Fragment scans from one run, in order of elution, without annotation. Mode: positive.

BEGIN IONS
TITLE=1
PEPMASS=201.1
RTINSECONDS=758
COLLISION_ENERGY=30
68.2 91
71.1 88
73.8 84
74.2 86
77.4 94
79.3 88
85.3 89
87.6 98
114.0 87
115.1 82
153.7 83
171.9 84
173.7 100
194.2 91
END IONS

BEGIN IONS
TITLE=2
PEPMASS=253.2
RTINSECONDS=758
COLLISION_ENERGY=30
63.1 12
68.2 17
68.3 20
71.2 14
71.2 12
77.5 12
108.0 12
119.6 12
137.7 13
163.7 12
220.7 100
225.8 14
228.8 15
236.3 13
END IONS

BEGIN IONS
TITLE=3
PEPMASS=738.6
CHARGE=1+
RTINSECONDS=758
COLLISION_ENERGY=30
56.7 68
65.6 72
68.3 75
69.2 67
73.8 75
89.7 68
113.7 65
181.1 65
224.9 100
225.0 85
390.2 78
528.1 66
537.3 77
639.9 76
END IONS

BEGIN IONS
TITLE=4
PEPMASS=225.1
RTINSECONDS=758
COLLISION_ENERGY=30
54.9 85
62.2 84
63.0 91
65.6 85
65.6 92
65.6 82
68.3 82
71.1 87
73.5 89
110.0 86
138.7 84
175.1 84
196.6 100
199.2 83
END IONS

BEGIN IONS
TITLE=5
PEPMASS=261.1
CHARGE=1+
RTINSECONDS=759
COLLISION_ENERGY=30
61.9 21
68.1 24
68.3 19
71.1 20
71.2 25
74.1 21
77.5 20
90.6 20
92.9 22
93.2 21
113.8 20
138.4 22
190.7 22
222.8 100
END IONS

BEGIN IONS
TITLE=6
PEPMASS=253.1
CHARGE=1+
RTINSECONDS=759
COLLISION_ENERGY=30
63.0 60
65.5 63
70.5 57
71.8 51
74.2 47
77.4 51
82.4 48
88.5 53
91.1 52
97.3 60
99.9 51
107.9 63
225.4 100
239.9 47
END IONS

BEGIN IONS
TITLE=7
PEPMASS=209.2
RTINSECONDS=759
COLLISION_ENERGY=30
60.5 94
60.5 79
62.9 78
65.4 75
68.0 82
68.1 100
68.2 83
71.9 78
74.0 82
102.1 87
105.4 82
106.9 75
107.6 76
158.5 78
END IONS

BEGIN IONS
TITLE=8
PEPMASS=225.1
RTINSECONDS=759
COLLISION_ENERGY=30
56.0 38
62.8 42
62.8 46
65.3 44
65.4 45
73.9 43
80.7 46
97.2 58
115.7 43
171.2 42
190.9 39
217.3 47
224.8 61
224.8 100
END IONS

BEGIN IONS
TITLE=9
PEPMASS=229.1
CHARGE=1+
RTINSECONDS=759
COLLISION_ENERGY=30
50.5 66
56.4 52
63.3 69
63.5 60
68.7 59
69.6 57
71.5 66
71.6 53
102.1 61
118.8 60
149.9 57
173.6 55
224.8 100
224.8 76
END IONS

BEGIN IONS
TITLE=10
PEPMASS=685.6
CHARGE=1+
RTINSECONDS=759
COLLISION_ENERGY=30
65.5 55
65.5 53
68.1 53
68.2 53
85.0 56
88.6 60
88.6 58
98.9 56
170.9 51
224.6 100
301.5 55
387.8 53
394.6 52
402.0 55
END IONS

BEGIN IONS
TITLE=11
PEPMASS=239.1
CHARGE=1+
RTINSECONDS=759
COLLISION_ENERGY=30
55.1 46
58.2 44
62.9 42
62.9 56
62.9 46
65.5 42
66.3 44
112.3 44
137.2 46
141.3 47
162.8 43
214.3 42
219.1 43
225.2 100
END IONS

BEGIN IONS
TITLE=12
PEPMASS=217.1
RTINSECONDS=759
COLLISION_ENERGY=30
62.8 100
62.9 78
63.2 76
74.0 78
77.2 84
77.2 100
91.9 84
93.3 75
97.3 87
97.9 81
120.0 86
124.3 80
159.1 95
193.7 75
END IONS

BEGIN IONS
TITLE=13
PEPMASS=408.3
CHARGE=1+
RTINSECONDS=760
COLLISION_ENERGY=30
50.3 19
61.0 23
66.1 22
68.7 21
87.2 20
93.7 23
110.8 20
135.7 22
196.8 21
218.0 19
222.0 100
229.9 21
301.5 29
329.4 20
END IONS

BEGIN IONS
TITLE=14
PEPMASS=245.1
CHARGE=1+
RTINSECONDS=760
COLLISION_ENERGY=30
53.9 46
63.0 53
65.5 44
71.1 46
74.4 44
74.6 43
80.8 44
107.8 46
120.7 47
166.2 47
186.5 51
195.3 46
210.4 43
223.9 100
END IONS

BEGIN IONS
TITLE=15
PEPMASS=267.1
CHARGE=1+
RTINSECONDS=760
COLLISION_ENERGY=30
58.3 18
63.0 18
64.1 20
65.1 19
70.7 20
71.1 23
74.1 22
76.3 23
102.1 23
105.3 20
113.7 20
187.8 20
222.7 100
END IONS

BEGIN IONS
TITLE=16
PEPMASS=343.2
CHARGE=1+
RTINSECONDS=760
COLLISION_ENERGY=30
60.5 32
62.9 35
63.9 30
65.4 36
68.1 35
77.3 32
99.4 32
127.3 32
216.5 33
243.2 34
249.2 34
268.7 33
301.5 100
319.1 35
END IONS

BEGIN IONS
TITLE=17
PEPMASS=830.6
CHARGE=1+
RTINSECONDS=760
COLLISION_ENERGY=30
61.4 41
62.6 41
75.9 46
77.9 42
121.6 40
128.4 41
135.6 41
301.5 100
301.5 51
337.1 50
342.5 43
407.9 47
729.9 52
765.2 46
END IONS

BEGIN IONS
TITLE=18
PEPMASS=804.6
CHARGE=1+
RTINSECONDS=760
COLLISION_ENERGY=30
65.5 24
65.5 33
68.1 26
70.9 26
71.2 26
77.4 24
80.8 32
159.6 24
223.0 100
286.5 26
299.2 32
301.5 32
345.3 24
555.7 25
END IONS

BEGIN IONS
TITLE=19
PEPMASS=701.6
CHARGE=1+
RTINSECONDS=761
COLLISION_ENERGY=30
62.3 44
62.4 42
63.2 41
64.4 45
64.9 46
64.9 43
67.5 48
85.4 42
102.1 40
106.7 49
241.5 40
301.5 100
438.8 50
673.3 40
END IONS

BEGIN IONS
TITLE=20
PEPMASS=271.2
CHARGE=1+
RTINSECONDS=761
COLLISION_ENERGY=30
57.9 28
64.8 25
65.0 39
67.7 30
73.6 27
76.4 25
85.5 26
89.4 25
91.0 28
116.9 26
140.4 29
213.1 28
222.6 52
222.6 100
END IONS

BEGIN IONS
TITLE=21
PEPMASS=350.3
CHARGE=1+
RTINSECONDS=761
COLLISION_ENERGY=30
60.3 13
73.2 12
83.4 14
93.6 13
93.9 12
94.2 14
148.4 13
158.8 12
172.1 12
220.9 100
301.5 23
305.2 12
324.0 15
338.7 13
END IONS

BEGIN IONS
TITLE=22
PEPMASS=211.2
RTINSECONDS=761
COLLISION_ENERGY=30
50.7 75
56.4 79
63.1 82
63.6 75
68.3 100
74.2 87
74.3 76
81.7 100
88.6 88
97.5 95
128.9 78
167.5 81
168.7 82
182.1 94
END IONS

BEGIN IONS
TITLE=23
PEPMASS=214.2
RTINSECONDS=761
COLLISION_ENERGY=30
63.1 85
65.5 77
65.5 100
68.2 86
68.3 86
68.3 87
71.0 77
79.2 77
98.3 79
102.1 77
141.8 90
143.4 79
183.4 84
207.8 81
END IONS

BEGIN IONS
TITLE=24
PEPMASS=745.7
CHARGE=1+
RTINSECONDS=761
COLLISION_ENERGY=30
58.3 45
62.8 42
63.1 43
71.2 38
72.6 40
134.3 38
224.9 100
226.9 38
235.0 41
301.5 45
351.8 38
533.0 39
540.2 39
705.4 44
END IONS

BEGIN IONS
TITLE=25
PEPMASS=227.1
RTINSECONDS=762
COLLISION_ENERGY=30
58.0 51
58.9 52
63.6 58
63.6 61
66.3 55
68.8 65
68.9 75
71.8 53
120.3 59
138.7 52
168.7 57
198.3 57
224.9 100
224.9 61
END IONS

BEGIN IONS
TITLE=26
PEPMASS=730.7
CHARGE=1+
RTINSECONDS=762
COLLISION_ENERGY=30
63.0 53
78.7 48
84.5 52
86.3 48
95.6 55
117.8 56
120.3 48
148.4 48
179.0 49
234.2 47
301.5 100
301.5 97
651.4 55
703.2 53
END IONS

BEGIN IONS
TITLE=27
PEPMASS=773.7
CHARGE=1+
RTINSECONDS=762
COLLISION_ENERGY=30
61.4 33
74.1 33
106.0 30
122.9 34
125.3 32
142.6 31
226.0 30
262.3 33
301.5 100
402.0 35
495.0 34
628.4 32
656.0 34
673.0 32
END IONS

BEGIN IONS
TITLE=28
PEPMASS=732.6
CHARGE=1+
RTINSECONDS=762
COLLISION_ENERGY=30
54.6 34
68.8 34
75.8 29
109.3 30
135.6 30
172.3 29
245.0 33
256.0 31
301.5 100
338.7 31
382.5 34
496.2 32
598.5 36
614.9 31
END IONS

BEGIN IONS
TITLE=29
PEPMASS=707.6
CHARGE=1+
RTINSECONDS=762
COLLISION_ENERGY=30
65.4 64
68.2 56
68.2 62
71.1 54
77.2 54
81.5 58
88.6 55
132.9 57
140.9 59
225.6 97
225.6 100
452.0 57
457.3 54
602.0 55
END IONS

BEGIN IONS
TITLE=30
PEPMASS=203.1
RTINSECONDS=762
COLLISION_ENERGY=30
58.5 85
59.4 89
60.7 89
62.9 100
63.1 84
70.2 88
90.3 93
108.0 98
131.1 94
131.1 99
150.1 100
188.6 95
END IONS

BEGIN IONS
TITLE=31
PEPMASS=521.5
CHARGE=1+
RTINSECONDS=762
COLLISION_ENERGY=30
60.3 33
62.9 32
64.2 35
73.9 35
88.2 31
102.1 35
117.4 31
161.1 33
222.6 100
269.9 31
276.7 32
301.5 32
301.5 36
363.6 32
END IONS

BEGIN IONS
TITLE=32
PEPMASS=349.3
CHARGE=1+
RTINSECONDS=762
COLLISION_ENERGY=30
58.7 23
63.5 26
71.6 29
71.7 24
78.0 27
79.3 23
93.6 26
118.9 25
134.8 22
172.7 22
185.8 23
222.6 100
286.6 26
304.3 27
END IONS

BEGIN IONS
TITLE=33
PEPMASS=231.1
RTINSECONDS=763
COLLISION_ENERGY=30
52.1 31
63.0 30
63.1 35
63.6 33
69.2 30
79.0 30
80.5 28
84.6 30
88.1 30
110.0 29
122.5 30
167.8 29
201.4 32
221.9 100
END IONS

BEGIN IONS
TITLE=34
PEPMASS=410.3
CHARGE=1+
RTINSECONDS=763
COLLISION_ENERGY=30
56.2 37
67.0 33
68.1 43
73.8 35
108.0 37
110.6 33
164.8 38
190.1 37
244.4 34
277.2 35
291.2 39
295.1 34
301.5 100
352.3 36
END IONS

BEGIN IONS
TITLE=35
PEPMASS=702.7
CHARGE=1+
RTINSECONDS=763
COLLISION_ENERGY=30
58.7 44
60.6 43
63.6 51
66.0 44
68.7 47
68.9 50
77.9 44
93.4 50
99.3 47
134.5 45
135.9 46
301.5 100
386.0 45
460.4 55
END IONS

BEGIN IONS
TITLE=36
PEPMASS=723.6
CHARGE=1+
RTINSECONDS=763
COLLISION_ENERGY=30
63.1 38
65.6 38
65.7 33
71.2 34
143.0 38
162.3 34
202.2 36
222.4 51
222.4 100
235.3 33
244.3 33
288.5 34
301.5 42
456.9 37
END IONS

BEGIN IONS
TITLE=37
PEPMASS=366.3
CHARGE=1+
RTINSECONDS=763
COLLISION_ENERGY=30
65.5 21
68.3 21
68.3 25
68.4 25
71.3 20
79.2 22
85.8 22
90.1 24
133.1 20
182.4 22
182.9 20
221.4 100
301.5 48
316.2 20
END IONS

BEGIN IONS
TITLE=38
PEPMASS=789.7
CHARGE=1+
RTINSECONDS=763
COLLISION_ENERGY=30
60.9 49
61.1 61
66.0 56
68.8 50
89.1 53
122.8 56
225.3 55
275.8 48
301.5 61
301.5 100
457.1 50
474.1 58
684.2 51
752.9 49
END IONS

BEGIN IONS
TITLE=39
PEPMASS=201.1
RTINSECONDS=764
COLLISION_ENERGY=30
54.0 69
63.1 83
65.6 79
65.6 73
65.7 70
68.3 74
68.3 71
70.3 81
75.2 85
77.5 78
136.5 92
136.8 73
169.5 100
198.7 72
END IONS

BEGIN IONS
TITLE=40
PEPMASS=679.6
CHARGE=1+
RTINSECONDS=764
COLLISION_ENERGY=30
55.2 17
56.3 18
68.4 19
74.2 22
74.9 16
97.7 18
102.4 18
105.7 16
220.7 41
220.8 100
298.5 20
301.5 43
433.9 17
609.1 18
END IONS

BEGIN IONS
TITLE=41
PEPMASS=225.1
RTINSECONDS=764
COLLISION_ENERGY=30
64.3 75
65.7 90
70.1 74
77.6 72
80.0 81
86.1 77
96.6 80
97.6 77
97.7 78
99.6 75
117.7 77
153.7 79
183.8 78
189.4 100
END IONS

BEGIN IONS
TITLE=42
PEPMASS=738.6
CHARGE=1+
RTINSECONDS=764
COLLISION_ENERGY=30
60.6 27
63.0 47
65.6 35
67.6 30
68.3 32
71.2 28
97.8 35
102.1 29
135.2 32
138.0 28
224.1 100
301.5 33
383.3 33
548.1 33
END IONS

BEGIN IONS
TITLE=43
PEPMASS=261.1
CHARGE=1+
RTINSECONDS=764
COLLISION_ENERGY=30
54.0 20
58.1 21
61.1 20
65.2 21
65.7 20
68.2 20
80.7 23
113.4 24
133.8 25
193.2 23
221.1 20
222.8 100
239.2 25
244.1 20
END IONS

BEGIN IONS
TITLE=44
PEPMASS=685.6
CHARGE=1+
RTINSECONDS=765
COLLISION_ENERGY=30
65.5 67
71.1 57
71.1 59
77.4 59
84.6 60
107.6 59
129.5 61
193.1 57
224.2 100
301.5 81
349.9 73
435.3 73
473.7 61
608.2 70
END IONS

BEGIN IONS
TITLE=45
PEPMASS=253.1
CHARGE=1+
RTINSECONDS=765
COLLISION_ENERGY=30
62.9 45
64.3 44
68.2 55
77.4 44
102.4 44
120.4 47
133.5 44
148.6 51
152.7 51
195.7 48
218.1 49
222.7 45
225.4 100
243.8 44
END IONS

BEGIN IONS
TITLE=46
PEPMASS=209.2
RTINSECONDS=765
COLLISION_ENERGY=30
50.2 66
60.6 68
65.5 65
65.5 75
74.0 79
77.3 79
84.5 72
98.2 62
109.6 100
136.9 70
136.9 70
145.0 75
178.2 73
209.0 72
END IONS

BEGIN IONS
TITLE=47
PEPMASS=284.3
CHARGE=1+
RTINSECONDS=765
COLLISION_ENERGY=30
53.5 59
56.2 61
68.0 66
82.4 56
84.5 62
90.2 58
101.2 61
163.0 58
194.0 68
224.3 100
261.8 56
263.0 60
269.3 61
275.6 59
END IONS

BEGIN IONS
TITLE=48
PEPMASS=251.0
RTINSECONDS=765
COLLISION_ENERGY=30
50.3 56
55.8 53
56.4 62
66.0 57
71.7 53
74.6 52
79.0 52
90.1 56
114.4 57
116.7 59
153.5 57
224.3 100
224.3 86
233.8 64
END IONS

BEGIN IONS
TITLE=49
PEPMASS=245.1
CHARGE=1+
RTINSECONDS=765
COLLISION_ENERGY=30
54.4 44
63.0 40
67.6 42
68.0 42
71.0 39
73.8 41
88.6 41
91.1 49
122.9 44
155.4 40
167.3 42
196.9 46
200.3 43
225.2 100
END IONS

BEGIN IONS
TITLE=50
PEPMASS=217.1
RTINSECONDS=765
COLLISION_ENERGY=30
62.8 99
65.4 83
65.5 85
71.0 100
77.2 83
78.5 88
83.4 97
84.5 96
85.4 91
91.1 88
94.5 91
145.3 97
178.9 91
183.8 91
END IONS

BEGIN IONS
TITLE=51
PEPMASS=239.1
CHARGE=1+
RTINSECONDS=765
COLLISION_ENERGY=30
54.6 88
65.4 100
67.9 90
68.1 81
73.9 84
77.3 89
96.0 82
97.2 84
105.8 83
115.0 91
140.3 98
150.6 87
164.7 83
182.4 83
END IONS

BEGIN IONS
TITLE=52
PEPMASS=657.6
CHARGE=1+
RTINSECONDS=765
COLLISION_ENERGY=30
67.5 50
80.6 50
85.9 51
102.1 81
119.3 50
129.6 49
160.8 49
162.4 48
186.2 51
224.6 100
247.1 52
265.9 48
397.8 49
643.8 49
END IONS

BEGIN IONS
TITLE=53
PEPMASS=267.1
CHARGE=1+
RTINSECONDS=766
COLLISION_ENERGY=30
57.6 70
61.0 76
64.7 85
65.0 100
67.6 85
73.5 85
75.8 81
76.7 90
106.2 75
112.5 78
152.3 75
155.7 75
193.2 70
232.2 82
END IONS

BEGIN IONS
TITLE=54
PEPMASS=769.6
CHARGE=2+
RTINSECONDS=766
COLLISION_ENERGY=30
108.9 19
148.8 24
149.5 20
151.4 18
152.3 15
222.1 100
224.4 19
298.1 18
301.5 31
406.9 21
569.7 21
639.1 20
697.4 21
1129.3 19
END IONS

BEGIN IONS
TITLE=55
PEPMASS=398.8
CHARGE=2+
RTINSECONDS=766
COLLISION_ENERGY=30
57.8 36
62.5 35
62.5 36
67.7 35
78.9 31
91.1 38
140.6 34
154.7 33
177.6 35
204.7 34
260.2 34
301.5 100
678.3 31
729.5 43
END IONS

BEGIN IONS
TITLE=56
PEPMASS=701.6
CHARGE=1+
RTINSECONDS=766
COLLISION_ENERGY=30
62.8 63
65.3 63
72.2 58
77.1 56
137.9 63
138.7 60
246.9 58
299.7 60
301.5 100
428.6 55
465.5 62
537.9 59
554.4 64
631.4 58
END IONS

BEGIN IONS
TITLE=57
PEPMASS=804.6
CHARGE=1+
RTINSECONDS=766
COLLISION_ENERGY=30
63.4 30
63.4 30
63.4 41
68.7 28
71.6 29
78.0 31
91.1 32
107.2 33
115.2 32
204.7 31
208.0 30
301.5 100
372.3 34
573.7 30
END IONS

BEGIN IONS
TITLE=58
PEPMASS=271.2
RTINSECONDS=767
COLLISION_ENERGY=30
52.0 89
63.1 100
63.1 94
65.7 99
68.3 100
77.6 88
90.7 88
97.8 91
100.6 96
118.7 85
174.0 92
198.8 95
209.9 91
243.0 99
END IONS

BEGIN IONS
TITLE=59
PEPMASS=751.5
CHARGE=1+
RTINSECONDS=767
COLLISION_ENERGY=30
59.0 28
68.5 31
68.7 30
68.7 29
71.4 34
74.6 28
77.9 28
79.1 29
85.5 30
137.2 32
301.5 100
397.7 30
545.3 33
546.1 31
END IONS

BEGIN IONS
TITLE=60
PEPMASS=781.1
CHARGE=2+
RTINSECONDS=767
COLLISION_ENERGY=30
119.8 42
123.1 44
147.0 96
179.8 46
262.5 45
297.0 51
301.5 88
301.5 100
340.3 56
356.5 50
566.3 47
910.5 47
1064.4 56
1074.0 48
END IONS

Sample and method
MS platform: Thermo Q Exactive HF-X Orbitrap
Run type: pooled QC
Method: reversed phase C30, polarity switching
Sample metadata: chromatography: Reversed phase; Thermo Accucore C30 (150 x 2.1 mm, 2.6 µm); sample source: Plasma VLDL Fraction; sec fraction: QC Pool; material: Blood (plasma)
Study: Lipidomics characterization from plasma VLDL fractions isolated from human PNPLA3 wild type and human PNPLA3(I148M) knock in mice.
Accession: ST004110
